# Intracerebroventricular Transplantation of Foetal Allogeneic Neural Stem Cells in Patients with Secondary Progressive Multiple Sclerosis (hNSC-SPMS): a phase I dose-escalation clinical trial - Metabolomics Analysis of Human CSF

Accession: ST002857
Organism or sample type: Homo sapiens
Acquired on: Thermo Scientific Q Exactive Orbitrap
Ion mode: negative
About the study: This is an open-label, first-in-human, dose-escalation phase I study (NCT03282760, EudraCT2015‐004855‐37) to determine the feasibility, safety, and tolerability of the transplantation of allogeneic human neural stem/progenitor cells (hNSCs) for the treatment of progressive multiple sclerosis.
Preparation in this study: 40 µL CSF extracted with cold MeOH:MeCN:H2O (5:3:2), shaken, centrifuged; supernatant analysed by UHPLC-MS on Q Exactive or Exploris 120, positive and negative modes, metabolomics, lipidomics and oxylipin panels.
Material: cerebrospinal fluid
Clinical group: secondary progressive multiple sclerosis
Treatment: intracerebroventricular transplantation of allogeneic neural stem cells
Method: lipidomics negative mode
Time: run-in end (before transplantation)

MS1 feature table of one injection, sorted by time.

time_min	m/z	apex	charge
2.47	156.9799	2.9e4	-
2.47	152.0706	2.7e4	-
2.48	199.1329	2.9e4	-
2.48	151.0501	2.6e4	-
2.49	500.0734	3.4e4	-
2.49	126.9037	3.2e4	-
2.49	146.9649	1.0e5	-
2.49	228.2049	9.1e4	-
2.49	333.1383	6.9e4	-
2.49	321.0626	6.8e4	-
2.49	451.0236	5.9e4	-
2.49	327.0942	3.9e4	-
2.49	171.1132	3.4e4	-
2.49	141.0657	3.0e4	-
2.50	316.0581	4.6e4	-
2.50	192.1140	3.1e4	-
2.50	165.1024	2.0e4	-
2.51	664.0536	1.0e5	-
2.51	511.0075	1.0e5	-
2.51	463.0957	9.3e4	-
2.51	600.1100	6.9e4	-
2.51	253.0750	6.8e4	-
2.51	615.0738	5.9e4	-
2.51	212.1288	4.3e4	-
2.51	362.2636	3.9e4	-
2.52	407.0858	8.8e4	-
2.52	369.3015	8.8e4	-
2.52	748.1465	8.3e4	-
2.52	367.2856	6.6e4	-
2.52	477.2494	5.9e4	-
2.52	639.0336	5.1e4	-
2.52	164.8180	3.0e4	-
2.53	313.0426	1.1e5	-
2.53	450.0618	1.0e5	-
2.54	171.1017	6.2e4	-
2.54	192.9805	5.4e4	-
2.55	460.8360	1.1e5	-
2.55	417.0722	1.0e5	-
2.55	271.0130	8.0e4	-
2.55	242.2209	6.1e4	-
2.57	501.0693	1.1e5	-
2.57	530.1369	1.0e5	-
2.57	911.1858	9.5e4	-
2.57	433.0287	8.5e4	-
2.58	228.9658	1.1e5	-
2.58	905.2301	1.0e5	-
2.58	188.1290	4.3e4	-
2.58	849.2205	1.1e5	-
2.58	460.8454	7.4e4	-
2.58	168.1020	4.9e4	-
2.60	747.3889	8.7e4	-
2.60	165.2616	8.7e4	-
2.60	1136.2216	8.0e4	-
2.60	719.3564	6.6e4	-
2.60	168.0400	6.1e4	-
2.60	565.0185	5.9e4	-
2.60	239.1631	5.8e4	-
2.60	164.8181	5.3e4	-
2.61	850.2223	1.1e5	-
2.61	909.1865	9.9e4	1
2.64	508.0311	8.5e4	-
2.64	153.1022	6.1e4	-
2.64	269.1513	5.9e4	-
2.64	163.0867	5.8e4	-
2.64	180.1021	5.1e4	-
2.64	279.2332	1.1e5	-
2.64	181.0976	8.9e4	-
2.64	228.2050	6.0e4	-
2.64	183.1131	5.8e4	-
2.64	157.0973	5.5e4	-
2.64	167.0817	5.5e4	-
2.65	213.1493	6.5e4	-
2.66	358.9932	6.9e4	-
2.66	195.1135	5.2e4	-
2.67	149.0709	4.9e4	-
2.68	1001.2167	1.1e5	-
2.68	656.1245	8.2e4	-
2.69	333.1384	1.1e5	-
2.69	397.3325	9.9e4	-
2.69	984.2070	8.4e4	-
2.70	595.1561	1.2e5	-
2.71	274.9721	1.1e5	-
2.71	140.0705	9.7e4	-
2.71	305.9638	9.5e4	-
2.71	171.1017	5.1e4	-
2.71	137.0263	4.9e4	-
2.73	575.1064	9.4e4	-
2.73	242.0385	9.1e4	-
2.73	225.3776	7.6e4	-
2.73	317.0552	5.9e4	-
2.74	655.1245	1.2e5	-
2.74	397.0664	8.3e4	-
2.74	224.6708	7.8e4	-
2.74	717.1052	6.4e4	-
2.75	677.1281	9.0e4	-
2.75	179.9058	8.9e4	-
2.77	323.2209	1.0e5	-
2.77	407.2654	9.7e4	-
2.77	222.9328	9.0e4	-
2.77	223.6762	8.7e4	-
2.77	313.6575	8.6e4	-
2.77	683.0927	1.1e5	-
2.79	761.0413	1.0e5	-
2.79	371.1209	9.0e4	-
2.79	159.9747	8.7e4	-
2.79	390.3131	8.2e4	-
2.79	163.0867	4.5e4	-
2.80	157.0972	7.8e4	-
2.80	164.0820	7.2e4	-
2.80	418.9598	6.1e4	-
2.81	311.2955	9.8e4	-
2.82	153.1023	5.6e4	-
2.83	433.0114	1.2e5	-
2.84	530.1363	1.1e5	-
2.84	647.1316	9.4e4	-
2.84	179.0558	8.7e4	-
2.84	157.0859	3.7e4	-
2.85	285.2705	6.3e4	-
2.88	355.0324	1.0e5	-
2.89	222.6826	8.8e4	-
2.89	340.0013	7.1e4	-
2.89	178.0977	5.2e4	-
2.90	167.0192	1.1e5	-
2.90	822.1662	8.3e4	-
2.90	168.0401	6.7e4	-
2.91	415.0928	9.0e4	-
2.93	146.9649	1.2e5	-
2.93	313.6578	9.7e4	-
2.93	165.2615	9.0e4	-
2.93	164.8178	5.3e4	-
2.93	149.1988	5.2e4	-
2.94	1000.2576	1.2e5	-
2.94	358.0137	6.6e4	-
2.95	660.0278	8.4e4	-
2.95	148.0758	7.8e4	-
2.95	269.1511	7.8e4	-
2.95	163.0868	4.4e4	-
2.96	223.1449	7.7e4	-
2.96	383.3163	5.4e4	-
2.96	210.0661	4.8e4	-
2.96	179.0559	3.7e4	-
2.97	533.1554	9.0e4	1
2.97	351.2519	7.3e4	-
2.97	613.0764	7.1e4	-
2.97	339.3270	7.0e4	-
2.97	698.1658	6.8e4	-
2.97	713.0538	4.5e4	-
2.97	433.0290	4.1e4	-
2.97	325.1846	3.7e4	-
2.97	425.2772	3.7e4	-
2.97	152.0050	3.5e4	-
2.98	403.3068	5.5e4	-
2.98	212.1289	4.0e4	-
2.98	201.9376	3.0e4	-
2.98	139.0866	2.9e4	-
2.98	257.2396	2.7e4	-
2.99	150.0663	7.9e4	-
2.99	565.0169	5.0e4	-
3.00	655.0671	7.1e4	-
3.00	376.0428	5.7e4	-
3.00	538.1325	3.8e4	-
3.00	368.2424	3.3e4	-
3.00	726.1274	3.1e4	-
3.01	711.1657	3.6e4	-
3.01	642.0136	2.0e4	-
3.02	567.0886	1.1e5	-
3.02	389.0588	1.0e5	-
3.02	771.1161	1.0e5	-
3.02	232.9244	8.7e4	-
3.02	571.1118	8.3e4	1
3.02	773.1142	6.5e4	-
3.02	305.9641	6.3e4	-
3.02	701.1648	6.2e4	-
3.02	895.4033	5.7e4	-
3.02	824.1148	5.5e4	-
3.02	1207.2549	5.0e4	1
3.02	414.9974	4.8e4	-
3.02	681.1499	4.5e4	-
3.02	163.0607	4.3e4	-
3.03	539.0933	1.1e5	1
3.03	453.0372	1.1e5	-
3.03	274.9720	9.8e4	-
3.03	1147.2757	9.5e4	1
3.03	479.0725	8.3e4	-
3.03	687.1145	7.8e4	-
3.03	306.9611	6.9e4	-
3.03	884.1136	6.5e4	1
3.03	317.0189	5.6e4	-
3.03	606.0857	5.1e4	-
3.03	703.1435	4.9e4	-
3.03	380.0003	4.9e4	-
3.03	168.0364	4.9e4	-
3.03	710.1652	4.7e4	-
3.03	248.1405	4.5e4	-
3.03	1357.2775	4.3e4	-
3.03	715.1815	4.3e4	-
3.03	433.0119	4.1e4	-
3.03	739.0456	3.9e4	-
3.03	563.1306	3.7e4	-
3.03	353.3427	3.3e4	-
3.03	193.0978	3.1e4	-
3.03	564.1313	3.0e4	-
3.03	585.1370	2.6e4	-
3.04	397.3325	9.4e4	-
3.04	211.0635	3.9e4	-
3.04	210.0703	3.1e4	-
3.05	403.0927	1.1e5	1
3.05	389.0943	8.5e4	1
3.05	806.1040	6.1e4	1
3.05	221.1293	3.6e4	-
3.05	433.0670	2.4e4	-
3.06	831.0832	1.1e5	1
3.06	686.1167	1.1e5	-
3.06	717.1043	1.0e5	1
3.06	519.8338	9.3e4	-
3.06	1344.2087	7.7e4	1
3.06	725.1255	6.8e4	-
3.06	584.0476	6.6e4	-
3.06	756.1338	6.4e4	1
3.06	297.2800	5.0e4	-
3.06	164.8172	4.6e4	-
3.06	492.9960	3.7e4	-
3.06	688.1146	3.5e4	-
3.06	785.0929	3.4e4	-
3.06	149.1985	2.5e4	-
3.08	685.1733	9.5e4	1
3.08	359.0114	3.1e4	-
3.08	411.3485	6.3e4	-
3.09	180.1023	2.6e4	-
3.10	507.0482	8.6e4	-
3.11	705.0974	1.9e4	-
3.12	729.1424	1.2e5	1
3.12	449.0984	2.2e4	-
3.12	125.0708	1.7e4	-
3.12	270.2523	1.5e4	-
3.13	723.1249	8.1e4	1
3.13	715.1265	8.0e4	1
3.13	800.1256	7.7e4	-
3.13	722.1268	6.6e4	-
3.13	327.0943	3.7e4	-
3.13	685.1493	3.1e4	1
3.13	769.1842	2.4e4	-
3.13	202.0291	1.7e4	-
3.13	729.0880	1.6e4	-
3.14	721.1270	8.1e4	-
3.14	508.0491	3.2e4	-
3.14	688.1459	3.1e4	-
3.14	833.1922	3.0e4	-
3.14	463.0607	4.0e4	-
3.14	953.1234	2.4e4	-
3.14	663.1235	1.9e4	-
3.14	871.1653	1.8e4	-
3.14	168.0364	1.6e4	-
3.14	270.1464	1.6e4	-
3.14	194.0930	1.5e4	-
3.14	241.1194	1.4e4	-
3.14	291.2005	1.4e4	-
3.15	625.1494	6.3e4	1
3.15	669.1755	3.5e4	-
3.15	661.1265	2.4e4	-
3.15	955.1228	2.2e4	-
3.16	581.0689	2.8e4	-
3.16	835.1884	2.1e4	-
3.16	689.1461	2.1e4	-
3.16	815.1792	1.7e4	-
3.16	915.5996	1.5e4	-
3.16	267.1355	1.4e4	-
3.17	824.1468	1.1e5	1
3.17	337.3117	7.2e4	1
3.17	426.3679	2.1e4	-
3.17	923.1331	2.1e4	-
3.17	670.1764	2.0e4	-
3.17	234.1249	1.8e4	-
3.17	177.1026	1.7e4	-
3.17	196.0975	1.4e4	-
3.17	163.0607	1.2e4	-
3.18	801.1237	5.2e4	1
3.18	761.1509	4.3e4	1
3.18	886.1124	3.3e4	1
3.18	641.0146	1.8e4	-
3.18	317.0726	1.6e4	-
3.18	198.1242	1.1e4	-
3.18	223.3766	5.0e4	-
3.18	921.1332	2.8e4	-
3.18	223.1084	1.7e4	-
3.18	135.0553	1.3e4	-
3.19	425.3640	7.1e4	-
3.19	222.6835	1.7e4	-
3.19	284.1703	1.5e4	-
3.19	205.0977	1.4e4	-
3.20	640.1288	2.0e4	-
3.20	819.5958	1.6e4	-
3.21	639.1282	2.7e4	-
3.21	727.1091	1.8e4	-
3.21	522.1024	1.5e4	-
3.21	127.0865	1.3e4	-
3.22	875.1457	2.4e4	1
3.22	669.1422	1.6e4	-
3.22	325.3115	3.9e4	-
3.22	981.0998	1.6e4	-
3.22	838.1624	1.5e4	-
3.22	825.1128	1.4e4	-
3.23	653.0876	1.2e5	-
3.23	779.1170	1.1e5	-
3.23	857.0943	1.1e5	1
3.23	655.0893	4.4e4	1
3.23	439.3795	4.1e4	-
3.23	828.1755	2.6e4	1
3.23	188.0824	1.6e4	-
3.23	835.1336	1.4e4	-
3.23	285.2710	1.3e4	-
3.23	226.1083	1.2e4	-
3.23	265.1561	1.2e4	-
3.24	877.2169	8.5e4	1
3.24	894.2062	5.8e4	1
3.24	867.1879	4.5e4	1
3.24	749.1354	4.5e4	-
3.24	827.1739	3.0e4	-
3.24	959.1520	2.6e4	1
3.24	956.1550	6.7e4	1
3.24	714.0538	2.1e4	1
3.24	210.1245	1.9e4	-
3.24	235.1451	1.1e4	-
3.25	932.1329	1.8e4	-
3.25	262.1562	1.8e4	-
3.25	267.1718	1.5e4	-
3.25	877.1443	1.3e4	-
3.25	260.1408	1.1e4	-
3.25	162.0663	9.4e3	-
3.26	202.0981	1.5e4	-
3.26	977.1890	1.2e4	-
3.26	242.1398	1.2e4	-
3.26	229.1443	9.9e3	-
3.26	958.1529	4.5e4	-
3.26	929.1335	3.2e4	1
3.26	343.0375	2.6e4	-
3.26	205.0978	1.2e4	-
3.27	286.1665	2.7e4	-
3.28	269.0134	2.6e4	-
3.28	780.1177	7.9e4	-
3.28	160.0971	1.4e4	-
3.28	189.1028	9.3e3	-
3.28	646.1316	8.8e3	-
3.29	781.1152	9.0e4	1
3.29	237.1244	1.5e4	-
3.29	479.3739	1.5e4	-
3.29	158.9775	1.2e4	-
3.30	339.3270	8.6e4	1
3.30	202.0289	2.5e4	-
3.30	204.1139	1.6e4	-
3.30	246.1249	9.0e3	-
3.30	501.0882	1.1e4	-
3.30	675.1285	1.1e4	-
3.30	240.9816	9.7e3	-
3.31	951.2361	2.2e4	1
3.31	969.2269	1.8e4	1
3.31	259.1219	1.6e4	-
3.31	943.2040	1.4e4	-
3.31	231.0904	1.4e4	-
3.31	300.9904	1.3e4	-
3.31	198.1243	1.2e4	-
3.31	351.2521	1.1e4	-
3.32	315.0063	2.1e4	-
3.32	182.0929	1.2e4	-
3.32	205.1594	1.1e4	-
3.32	647.1300	9.4e3	-
3.32	344.0391	8.6e3	-
3.33	236.9922	9.4e4	-
3.33	189.0069	4.6e4	-
3.33	761.5841	2.8e4	1
3.33	453.3953	2.1e4	-
3.33	208.9606	1.9e4	-
3.33	563.1302	1.9e4	-
3.33	284.1620	1.8e4	-
3.33	134.8936	1.4e4	-
3.33	166.0978	1.4e4	-
3.33	467.4109	1.2e4	-
3.33	299.0508	1.1e4	-
3.33	654.1446	1.1e4	-
3.33	283.0290	2.5e4	-
3.33	767.2062	2.1e4	1
3.33	237.0288	1.7e4	-
3.33	208.1087	1.7e4	-
3.33	241.1559	1.7e4	-
3.33	225.1857	1.1e4	-
3.33	223.1201	9.5e3	-
3.33	167.0438	9.3e3	-
3.34	172.9935	8.8e4	1
3.34	187.0456	2.4e4	-
3.34	144.9983	1.4e4	-
3.34	286.2029	1.0e4	-
3.35	563.4688	5.5e4	1
3.35	329.0219	2.6e4	-
3.35	194.1181	1.1e4	-
3.36	353.3430	4.7e4	1
3.36	272.1507	1.5e4	-
3.36	213.1242	1.3e4	-
3.36	195.0177	9.9e3	-
3.36	217.0754	8.6e3	-
3.36	222.9768	6.3e4	-
